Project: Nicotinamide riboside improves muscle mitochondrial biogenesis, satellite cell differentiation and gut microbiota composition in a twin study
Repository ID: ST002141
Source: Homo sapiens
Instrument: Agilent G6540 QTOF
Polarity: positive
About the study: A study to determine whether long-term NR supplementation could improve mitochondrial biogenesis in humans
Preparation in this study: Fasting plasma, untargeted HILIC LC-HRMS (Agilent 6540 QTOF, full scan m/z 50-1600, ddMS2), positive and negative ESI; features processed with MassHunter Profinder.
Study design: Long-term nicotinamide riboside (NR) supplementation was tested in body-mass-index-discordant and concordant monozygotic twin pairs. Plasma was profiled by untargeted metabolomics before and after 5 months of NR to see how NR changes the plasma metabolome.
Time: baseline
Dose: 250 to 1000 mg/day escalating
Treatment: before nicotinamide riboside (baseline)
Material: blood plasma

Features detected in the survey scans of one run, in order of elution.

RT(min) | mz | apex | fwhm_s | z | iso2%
6.75 | 725.981 | 4.4e2 | 15 | - | -
6.75 | 261.046 | 4.3e2 | 3 | - | -
6.75 | 702.538 | 4.1e2 | 13 | - | -
6.75 | 728.984 | 4.1e2 | 13 | - | -
6.75 | 726.987 | 3.9e2 | 2 | - | -
6.76 | 398.980 | 6.9e2 | 10 | - | -
6.76 | 538.538 | 4.5e2 | 29 | - | -
6.76 | 437.343 | 4.0e2 | 7 | - | -
6.77 | 424.000 | 7.2e2 | 7 | - | -
6.77 | 203.103 | 5.8e2 | 3 | - | -
6.77 | 377.323 | 5.7e2 | 5 | - | -
6.77 | 658.505 | 4.2e2 | 6 | 1 | -
6.78 | 571.461 | 5.8e2 | 29 | - | -
6.78 | 300.201 | 4.4e2 | 12 | - | -
6.79 | 165.112 | 6.2e2 | 6 | - | -
6.79 | 141.065 | 4.2e2 | 6 | - | -
6.80 | 185.056 | 1.7e3 | 3 | - | -
6.80 | 676.678 | 4.8e2 | 9 | - | -
6.81 | 237.232 | 7.4e2 | 16 | - | -
6.81 | 600.467 | 6.5e2 | 11 | - | -
6.81 | 103.050 | 3.8e2 | 21 | - | -
6.82 | 227.175 | 8.2e2 | 18 | - | -
6.82 | 395.357 | 6.3e2 | 33 | - | -
6.82 | 363.308 | 4.1e2 | 7 | - | -
6.83 | 205.083 | 9.6e2 | 7 | - | -
6.83 | 644.490 | 4.1e2 | 11 | - | -
6.83 | 557.441 | 4.0e2 | 14 | - | -
6.84 | 398.976 | 5.4e2 | 11 | - | -
6.84 | 266.224 | 4.5e2 | 8 | - | -
6.84 | 112.039 | 4.2e2 | 13 | - | -
6.84 | 541.450 | 3.9e2 | 15 | - | -
6.85 | 419.998 | 1.0e3 | 20 | - | -
6.85 | 219.097 | 1.0e3 | 2 | - | -
6.85 | 123.055 | 6.1e2 | 8 | - | -
6.85 | 114.091 | 4.2e2 | 7 | - | -
6.86 | 276.194 | 7.9e2 | 7 | - | -
6.86 | 150.111 | 5.8e2 | 4 | - | -
6.86 | 675.675 | 5.3e2 | 9 | - | -
6.86 | 398.373 | 4.6e2 | 12 | - | -
6.87 | 357.250 | 5.6e2 | 4 | - | -
6.87 | 162.113 | 5.4e2 | 6 | - | -
6.87 | 272.235 | 4.5e2 | 4 | - | -
6.88 | 276.196 | 8.3e2 | 20 | - | -
6.88 | 167.013 | 6.1e2 | 5 | - | -
6.89 | 485.993 | 6.4e2 | 5 | - | -
6.89 | 658.509 | 5.9e2 | 9 | - | -
6.89 | 90.935 | 4.6e2 | 2 | - | -
6.89 | 170.128 | 4.6e2 | 9 | - | -
6.89 | 382.926 | 3.9e2 | 13 | - | -
6.90 | 468.966 | 9.4e2 | 5 | - | -
6.90 | 490.947 | 4.4e2 | 6 | - | -
6.91 | 312.325 | 5.4e2 | 9 | - | -
6.91 | 421.996 | 4.1e2 | 4 | - | -
6.91 | 486.993 | 3.7e2 | 4 | - | -
6.92 | 340.351 | 4.8e2 | 7 | - | -
6.92 | 257.224 | 4.7e2 | 13 | - | -
6.92 | 385.350 | 4.2e2 | 5 | - | -
6.94 | 364.341 | 8.0e2 | 23 | - | -
6.94 | 425.366 | 4.2e2 | 32 | - | -
6.94 | 628.497 | 3.8e2 | 12 | - | -
6.95 | 707.491 | 4.4e2 | 34 | - | -
6.96 | 322.286 | 4.7e2 | 18 | - | -
6.97 | 212.142 | 7.7e2 | 8 | - | -
6.97 | 195.148 | 5.1e2 | 9 | - | -
6.97 | 242.222 | 4.0e2 | 4 | - | -
6.98 | 502.087 | 1.3e3 | 5 | - | -
6.98 | 200.041 | 1.2e3 | 6 | - | -
6.98 | 365.065 | 9.5e2 | 4 | - | -
6.98 | 501.078 | 6.8e2 | 3 | - | -
6.98 | 168.123 | 4.9e2 | 16 | - | -
6.98 | 556.020 | 4.8e2 | 5 | - | -
6.98 | 454.372 | 4.6e2 | 6 | - | -
6.98 | 219.996 | 3.8e2 | 2 | - | -
6.98 | 83.060 | 3.8e2 | 7 | - | -
6.99 | 534.041 | 7.3e2 | 4 | - | -
6.99 | 311.314 | 7.1e2 | 23 | - | -
6.99 | 524.069 | 6.3e2 | 6 | - | -
6.99 | 387.046 | 5.9e2 | 5 | - | -
6.99 | 217.999 | 4.9e2 | 7 | - | -
6.99 | 266.223 | 4.6e2 | 7 | - | -
6.99 | 184.144 | 4.6e2 | 8 | - | -
7.00 | 373.068 | 1.1e3 | 3 | - | -
7.00 | 130.086 | 7.9e2 | 3 | - | -
7.00 | 336.318 | 5.4e2 | 4 | - | -
7.01 | 256.003 | 5.1e2 | 6 | - | -
7.01 | 367.994 | 4.4e2 | 9 | - | -
7.02 | 316.321 | 4.6e2 | 31 | - | -
7.03 | 142.097 | 5.4e2 | 46 | - | -
7.03 | 273.254 | 4.5e2 | 3 | - | -
7.04 | 312.362 | 5.4e2 | 16 | - | -
7.05 | 272.233 | 5.3e2 | 10 | - | -
7.05 | 391.339 | 4.2e2 | 5 | - | -
7.06 | 377.323 | 4.5e2 | 16 | - | -
7.07 | 469.395 | 4.0e2 | 36 | - | -
7.08 | 123.055 | 5.8e2 | 6 | - | -
7.08 | 111.056 | 5.6e2 | 12 | - | -
7.09 | 428.337 | 5.4e2 | 45 | - | -
7.09 | 289.293 | 4.5e2 | 13 | - | -
7.11 | 380.335 | 7.7e2 | 5 | 1 | -
7.12 | 184.985 | 1.2e3 | 5 | - | -
